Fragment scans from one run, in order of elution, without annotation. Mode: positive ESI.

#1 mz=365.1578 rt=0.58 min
mz,intensity
116.073,1
132.079,1
146.031,1
166.085,1
181.081,1
228.120,1
339.220,1
345.162,1
363.164,16
365.158,100

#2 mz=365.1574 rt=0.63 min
mz,intensity
87.049,1
90.050,1
91.066,1
181.035,1
181.100,1
219.111,1
305.159,2
338.030,1
363.161,17
365.158,100

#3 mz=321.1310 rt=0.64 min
mz,intensity
87.044,5
101.050,3
153.047,3
173.131,4
218.105,3
261.130,3
267.139,3
317.087,3
319.138,48
321.131,100

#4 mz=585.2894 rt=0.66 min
mz,intensity
133.088,1
525.296,1
583.292,4
585.289,100

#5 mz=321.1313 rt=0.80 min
mz,intensity
80.054,4
113.020,4
244.141,3
245.010,3
256.094,4
261.127,6
284.132,3
292.059,5
319.139,57
321.131,100

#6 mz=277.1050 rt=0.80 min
mz,intensity
136.077,9
177.054,10
182.137,10
185.014,9
185.107,10
187.139,9
203.074,11
260.150,19
275.109,65
277.108,100

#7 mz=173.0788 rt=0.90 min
mz,intensity
97.066,10
124.028,15
128.068,9
128.986,12
129.024,10
131.118,14
150.011,9
150.064,18
156.143,15
173.077,100

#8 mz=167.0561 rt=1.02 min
mz,intensity
83.061,14
84.961,100
102.969,21
103.053,32
109.062,14
120.082,89
120.978,14
125.989,19
139.121,25
162.008,49

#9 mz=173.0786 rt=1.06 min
mz,intensity
109.068,15
122.025,19
132.005,13
137.061,17
144.074,13
149.938,22
150.017,14
157.086,15
162.059,12
173.077,100

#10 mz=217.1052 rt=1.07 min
mz,intensity
84.959,13
107.088,22
126.095,20
130.066,17
151.931,14
156.173,14
170.156,14
198.187,21
202.045,14
217.104,100

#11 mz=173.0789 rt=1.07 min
mz,intensity
84.960,33
90.897,8
122.018,8
131.935,10
131.956,11
143.971,9
149.940,7
150.017,8
157.090,13
173.080,100

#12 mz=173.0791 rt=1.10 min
mz,intensity
85.945,11
100.075,9
114.091,10
114.976,12
125.968,16
127.077,14
129.994,10
130.973,9
150.013,12
173.077,100

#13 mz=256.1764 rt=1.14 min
mz,intensity
89.060,21
132.082,11
133.087,29
148.114,12
175.123,28
177.111,14
233.034,17
236.930,14
239.149,100
240.156,11

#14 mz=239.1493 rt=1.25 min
mz,intensity
89.061,100
90.064,7
133.087,95
134.090,15
151.097,11
177.083,7
177.113,18
195.128,26
217.078,9
239.152,54

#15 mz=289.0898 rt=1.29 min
mz,intensity
116.974,7
130.088,8
170.082,8
185.920,9
205.763,10
228.002,10
237.157,8
258.163,9
266.065,8
289.090,100

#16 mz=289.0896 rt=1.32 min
mz,intensity
93.069,10
106.049,11
107.047,10
129.140,9
132.107,9
141.003,8
163.023,9
234.044,9
279.067,9
289.089,100

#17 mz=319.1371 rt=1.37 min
mz,intensity
111.053,11
151.998,15
157.083,16
173.127,20
177.048,16
244.872,12
259.142,30
261.116,16
279.010,14
319.135,100

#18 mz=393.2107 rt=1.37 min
mz,intensity
87.099,17
111.053,21
163.019,19
168.969,16
189.073,17
231.107,15
277.095,17
279.914,17
289.873,19
393.207,100

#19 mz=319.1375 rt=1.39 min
mz,intensity
139.047,9
164.967,10
183.993,10
187.074,9
190.135,9
211.008,10
251.888,10
288.023,11
299.037,9
319.135,100

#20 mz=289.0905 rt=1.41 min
mz,intensity
141.003,11
143.125,17
147.112,11
150.059,14
168.995,11
180.005,12
237.009,10
271.201,11
275.105,11
289.089,100

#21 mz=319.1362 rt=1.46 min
mz,intensity
173.982,8
187.074,8
203.122,8
211.152,10
242.179,11
254.994,11
255.238,14
274.864,8
300.065,9
319.135,100

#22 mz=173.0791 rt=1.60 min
mz,intensity
112.094,11
113.958,13
122.027,16
132.107,11
143.003,11
149.959,9
150.010,15
153.996,11
155.105,9
173.079,100

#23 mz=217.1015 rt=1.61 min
mz,intensity
84.962,8
102.970,6
109.105,6
122.039,6
143.117,7
144.083,46
161.065,6
171.094,8
207.053,12
217.105,100

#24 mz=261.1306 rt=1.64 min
mz,intensity
84.084,12
90.055,13
97.049,15
158.096,15
167.017,12
176.083,27
237.046,12
243.022,12
259.099,14
261.130,100

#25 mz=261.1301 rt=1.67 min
mz,intensity
86.096,10
111.969,9
147.044,8
155.108,10
170.064,20
188.071,24
190.995,8
212.997,9
226.864,10
261.131,100

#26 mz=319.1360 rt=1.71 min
mz,intensity
84.046,13
127.082,12
177.019,23
177.115,14
197.987,13
208.017,13
219.037,12
231.189,16
262.137,22
319.135,100

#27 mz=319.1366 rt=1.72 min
mz,intensity
128.106,8
135.103,8
156.090,8
195.026,10
217.076,9
227.025,9
248.127,9
303.139,19
317.096,9
319.134,100

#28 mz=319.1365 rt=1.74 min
mz,intensity
87.099,12
149.019,19
187.078,13
218.983,14
245.000,12
249.964,15
262.126,13
294.800,13
303.136,15
319.136,100

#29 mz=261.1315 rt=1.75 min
mz,intensity
88.020,17
113.094,30
116.051,19
142.068,15
170.058,19
188.070,20
202.085,13
214.162,13
236.899,17
261.129,100

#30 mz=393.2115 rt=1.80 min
mz,intensity
77.040,9
86.095,10
121.027,9
171.052,10
204.979,10
209.095,9
303.134,11
329.175,12
347.189,13
393.213,100

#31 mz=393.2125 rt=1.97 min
mz,intensity
120.083,12
121.027,10
151.026,13
155.018,12
168.995,11
227.025,14
347.190,21
349.145,11
359.265,11
393.209,100

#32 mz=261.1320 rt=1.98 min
mz,intensity
97.100,12
109.113,10
136.075,9
141.064,10
197.129,15
198.965,10
221.166,13
237.038,11
259.144,11
261.133,100

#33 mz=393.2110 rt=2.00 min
mz,intensity
177.027,7
185.083,8
274.099,7
307.083,6
314.966,7
321.046,7
325.144,10
329.175,7
347.176,10
393.210,100

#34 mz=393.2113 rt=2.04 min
mz,intensity
148.974,4
151.083,5
158.119,5
255.037,4
278.071,4
285.184,4
298.099,5
325.146,4
347.188,7
393.211,100

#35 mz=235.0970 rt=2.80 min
mz,intensity
120.082,42
135.080,8
151.042,10
164.078,7
166.088,23
176.051,14
191.070,44
192.069,10
199.144,7
235.097,100

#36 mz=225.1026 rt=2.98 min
mz,intensity
90.056,8
119.048,8
124.042,6
155.062,6
158.075,6
176.087,6
178.121,7
211.089,26
222.070,7
225.102,100

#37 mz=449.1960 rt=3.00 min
mz,intensity
133.084,4
254.081,2
283.117,9
311.150,3
312.156,2
446.249,2
447.292,100
449.197,30

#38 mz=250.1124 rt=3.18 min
mz,intensity
134.047,21
150.001,4
152.057,5
165.023,6
182.049,79
183.048,5
193.086,4
194.053,6
204.083,4
250.111,100

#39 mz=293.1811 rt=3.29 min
mz,intensity
107.050,47
114.105,63
131.131,52
177.062,54
201.094,52
215.132,42
237.087,72
274.222,60
285.175,48
293.183,100

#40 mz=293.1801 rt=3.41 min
mz,intensity
107.049,24
121.063,16
131.127,51
157.105,15
196.089,14
217.049,12
223.076,20
264.152,13
291.274,37
293.181,100

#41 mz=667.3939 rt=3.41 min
mz,intensity
128.059,21
133.100,22
207.118,20
262.105,30
263.108,28
288.175,22
388.283,100
578.365,20
665.387,30
667.396,97

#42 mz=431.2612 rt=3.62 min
mz,intensity
119.033,3
128.061,3
133.064,8
137.046,53
137.096,3
139.108,3
279.235,3
413.316,5
415.271,22
431.263,100

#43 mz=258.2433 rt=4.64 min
mz,intensity
90.054,1
95.082,1
212.239,2
230.246,34
231.250,2
237.210,1
239.147,1
240.233,14
243.164,1
258.243,100

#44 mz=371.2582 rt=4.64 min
mz,intensity
93.070,9
101.060,13
109.102,13
163.118,9
171.116,9
217.158,12
233.226,8
235.158,11
353.265,9
371.256,100

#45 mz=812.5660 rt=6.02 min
mz,intensity
326.304,10
534.526,9
552.536,100
553.540,37
569.384,7
629.402,7
630.405,5
689.420,6
809.467,30
810.471,10

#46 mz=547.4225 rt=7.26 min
mz,intensity
117.091,7
159.115,4
171.138,100
172.138,9
199.173,8
227.202,95
228.204,12
229.200,6
311.293,26
312.301,5

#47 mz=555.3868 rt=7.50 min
mz,intensity
109.101,3
121.104,3
145.105,2
203.178,3
205.103,2
206.168,3
211.147,2
553.393,2
553.437,2
555.389,100

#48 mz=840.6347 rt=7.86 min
mz,intensity
171.138,7
199.170,7
227.201,100
228.205,15
255.233,6
283.263,9
359.279,2
840.639,6

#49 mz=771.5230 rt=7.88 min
mz,intensity
227.205,8
228.206,5
283.263,3
339.291,5
413.248,3
545.330,11
571.343,3
767.556,3
768.564,3
771.525,100

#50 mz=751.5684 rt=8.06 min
mz,intensity
171.138,8
199.170,10
227.201,100
228.206,12
255.233,8
283.263,7
749.521,7

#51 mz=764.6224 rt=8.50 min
mz,intensity
171.138,59
199.169,7
227.201,100
228.203,11
255.233,96
256.235,14
283.263,8
311.293,62
312.297,12
764.626,100

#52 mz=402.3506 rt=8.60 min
mz,intensity
123.046,12
125.131,4
136.052,27
137.060,40
138.067,13
149.071,6
150.067,6
177.091,46
400.369,14
402.350,100

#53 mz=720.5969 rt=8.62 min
mz,intensity
171.138,17
199.170,15
227.201,92
228.205,11
255.233,100
256.235,16
283.264,22
284.267,10
311.295,23
720.599,67

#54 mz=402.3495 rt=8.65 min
mz,intensity
119.087,6
136.051,8
137.058,51
138.067,18
151.074,5
173.097,5
177.086,6
220.143,6
400.375,15
402.350,100

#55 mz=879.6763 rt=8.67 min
mz,intensity
227.201,62
228.203,11
255.232,100
256.236,20
283.263,58
284.268,10
311.295,2

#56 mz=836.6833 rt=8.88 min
mz,intensity
199.169,9
227.201,87
228.205,19
255.232,37
256.237,9
283.264,77
284.269,10
309.278,7
311.294,10
836.683,100

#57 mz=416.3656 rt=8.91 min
mz,intensity
122.074,3
123.081,7
150.068,8
151.076,68
152.081,7
177.093,6
191.108,15
205.121,5
414.384,2
416.365,100

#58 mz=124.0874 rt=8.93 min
mz,intensity
123.093,17
124.087,100
124.141,3

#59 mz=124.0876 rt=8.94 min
mz,intensity
83.063,27
124.087,100

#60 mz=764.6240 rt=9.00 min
mz,intensity
199.168,12
227.200,100
228.204,14
255.233,43
256.236,5
283.264,99
284.266,17
311.295,16
312.295,4
764.624,40

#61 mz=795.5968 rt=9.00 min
mz,intensity
227.201,14
228.203,5
255.232,4
283.263,7
284.266,3
309.279,3
310.283,2
792.657,11
793.658,6
795.597,100

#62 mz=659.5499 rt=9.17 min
mz,intensity
109.102,5
227.202,68
228.204,23
255.231,67
256.235,16
283.265,100
284.271,12
355.262,15
356.268,12
357.276,6

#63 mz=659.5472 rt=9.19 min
mz,intensity
199.145,5
227.200,97
228.203,15
255.231,55
256.236,9
283.263,100
284.268,18
312.298,7
355.260,12
356.266,9

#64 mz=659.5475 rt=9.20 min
mz,intensity
135.118,8
227.200,99
228.206,18
255.233,60
256.237,18
283.264,100
284.265,29
311.294,8
355.263,18
356.269,23

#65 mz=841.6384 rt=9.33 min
mz,intensity
227.202,1
255.233,2
256.234,1
283.261,3
284.270,1
311.296,1
312.296,1
837.682,2
838.687,1
841.639,100

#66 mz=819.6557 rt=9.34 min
mz,intensity
97.101,2
227.201,97
228.203,10
255.233,86
256.235,17
283.262,91
284.268,15
311.295,100
312.296,23
313.300,5

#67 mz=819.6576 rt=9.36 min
mz,intensity
227.201,100
228.205,11
255.233,59
256.234,9
283.263,66
284.267,15
300.289,3
311.295,84
312.299,18
313.301,3

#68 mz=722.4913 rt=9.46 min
mz,intensity
327.076,34
383.143,19
439.201,39
495.263,95
496.270,35
551.325,23
607.384,22
663.451,100
664.455,38
685.437,14

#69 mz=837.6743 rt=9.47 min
mz,intensity
134.025,1
170.094,1
242.294,1
283.271,2
285.875,1
311.295,4
339.341,1
834.639,1
834.709,1
837.676,100

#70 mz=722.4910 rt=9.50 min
mz,intensity
327.078,22
383.140,15
439.203,35
495.264,58
496.272,17
607.389,29
608.386,14
663.450,100
664.455,49
665.460,13

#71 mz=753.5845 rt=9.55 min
mz,intensity
81.069,1
186.124,1
255.227,1
284.265,1
309.275,1
425.254,1
553.402,1
651.943,1
751.484,1
753.582,100

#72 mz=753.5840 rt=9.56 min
mz,intensity
89.060,2
109.105,1
255.230,1
288.143,2
309.277,2
311.289,2
312.292,2
339.220,1
731.920,1
753.585,100

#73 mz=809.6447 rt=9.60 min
mz,intensity
194.128,1
283.272,1
284.271,1
311.298,2
312.300,2
805.698,1
806.694,1
809.645,100

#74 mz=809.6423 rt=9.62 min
mz,intensity
94.011,1
309.282,1
311.292,2
312.303,1
313.295,1
800.835,1
805.608,1
807.701,1
809.646,100

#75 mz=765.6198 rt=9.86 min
mz,intensity
201.163,1
311.290,1
353.243,1
481.351,2
482.039,1
503.315,1
594.461,1
746.930,2
763.549,2
765.622,100

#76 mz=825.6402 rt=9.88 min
mz,intensity
264.270,1
283.260,4
284.266,6
569.368,2
569.414,2
646.619,1
822.771,1
823.547,1
823.645,3
825.641,100

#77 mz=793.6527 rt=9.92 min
mz,intensity
311.295,2
312.299,2
457.437,1
524.376,1
578.549,1
789.451,1
791.579,1
791.644,1
791.925,1
793.652,100

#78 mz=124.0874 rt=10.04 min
mz,intensity
83.062,11
124.088,100

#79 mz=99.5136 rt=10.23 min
mz,intensity
74.942,19
87.006,44
96.012,19
97.012,100
98.007,24

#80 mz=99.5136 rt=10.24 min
mz,intensity
87.007,4
88.006,32
89.004,4
96.012,4
97.011,100
98.010,5

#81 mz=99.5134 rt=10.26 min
mz,intensity
87.006,6
88.006,16
89.002,3
96.011,11
97.011,100
98.009,11

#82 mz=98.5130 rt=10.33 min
mz,intensity
77.997,5
83.998,9
86.008,30
87.006,78
88.006,6
88.954,3
95.012,15
96.011,100
97.011,44

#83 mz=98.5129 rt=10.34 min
mz,intensity
77.999,17
86.007,9
87.005,65
88.006,11
88.024,10
90.950,9
95.013,31
96.010,100
97.009,10

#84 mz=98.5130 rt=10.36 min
mz,intensity
78.001,13
87.005,30
88.953,8
95.903,5
96.010,100

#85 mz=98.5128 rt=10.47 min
mz,intensity
86.008,8
87.005,84
88.023,9
90.948,7
91.955,9
95.985,11
96.010,100
97.011,14

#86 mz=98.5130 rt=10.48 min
mz,intensity
86.007,8
86.958,9
87.006,66
95.010,11
96.011,100

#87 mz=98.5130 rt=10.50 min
mz,intensity
87.005,97
95.012,9
96.010,100

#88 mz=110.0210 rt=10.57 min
mz,intensity
77.999,12
82.996,9
86.007,13
86.915,5
87.005,91
87.089,7
96.010,100
97.011,8
99.950,7
107.009,8

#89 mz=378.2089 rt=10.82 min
mz,intensity
144.996,14
162.993,15
174.108,12
271.099,20
330.822,12
333.154,18
337.187,17
353.181,24
355.193,100
356.199,24

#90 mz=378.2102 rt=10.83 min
mz,intensity
134.992,17
153.023,11
184.990,10
187.019,11
201.019,10
335.166,15
336.170,13
339.803,14
353.196,12
355.193,100

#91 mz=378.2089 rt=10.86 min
mz,intensity
144.024,16
153.001,28
215.057,17
314.144,29
333.154,18
335.170,61
337.188,19
338.329,16
355.194,100
356.187,19

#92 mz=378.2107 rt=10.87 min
mz,intensity
151.021,19
165.003,17
283.099,19
333.171,27
334.156,20
335.167,24
337.184,19
355.195,100
356.200,20
357.195,28

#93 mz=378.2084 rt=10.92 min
mz,intensity
219.883,19
257.844,17
301.181,17
329.125,20
331.132,20
335.154,21
336.176,21
337.178,35
355.193,100
356.190,23

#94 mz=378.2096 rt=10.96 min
mz,intensity
126.984,36
138.984,31
155.013,34
165.001,25
179.054,27
328.362,23
335.168,39
353.175,40
355.194,100
356.198,26

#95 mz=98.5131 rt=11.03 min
mz,intensity
74.955,9
84.019,16
87.006,28
87.073,13
95.011,12
95.983,3
96.011,100

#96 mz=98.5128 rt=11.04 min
mz,intensity
86.011,19
87.004,100
90.032,22
90.948,16
95.010,17
96.013,34

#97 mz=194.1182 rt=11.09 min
mz,intensity
107.049,15
117.973,20
130.030,17
131.928,17
135.045,25
136.050,16
162.973,23
164.013,18
164.982,22
194.115,100

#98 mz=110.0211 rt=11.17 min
mz,intensity
78.000,10
86.009,10
87.005,93
90.906,8
90.949,13
95.016,14
96.011,100
99.010,12
99.947,6
100.945,7

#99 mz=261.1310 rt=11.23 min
mz,intensity
186.934,9
202.903,15
208.890,11
211.019,12
218.996,19
237.910,13
238.014,13
241.913,12
256.919,20
261.134,100

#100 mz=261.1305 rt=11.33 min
mz,intensity
84.082,11
135.077,12
177.080,12
190.998,11
213.975,10
236.884,10
236.950,11
246.097,12
248.909,13
261.133,100

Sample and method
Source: Homo sapiens
MS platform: maXis
Sample: extract: 90% ethanol; material: feces (swab extract)
Title: AMG 500 09202016
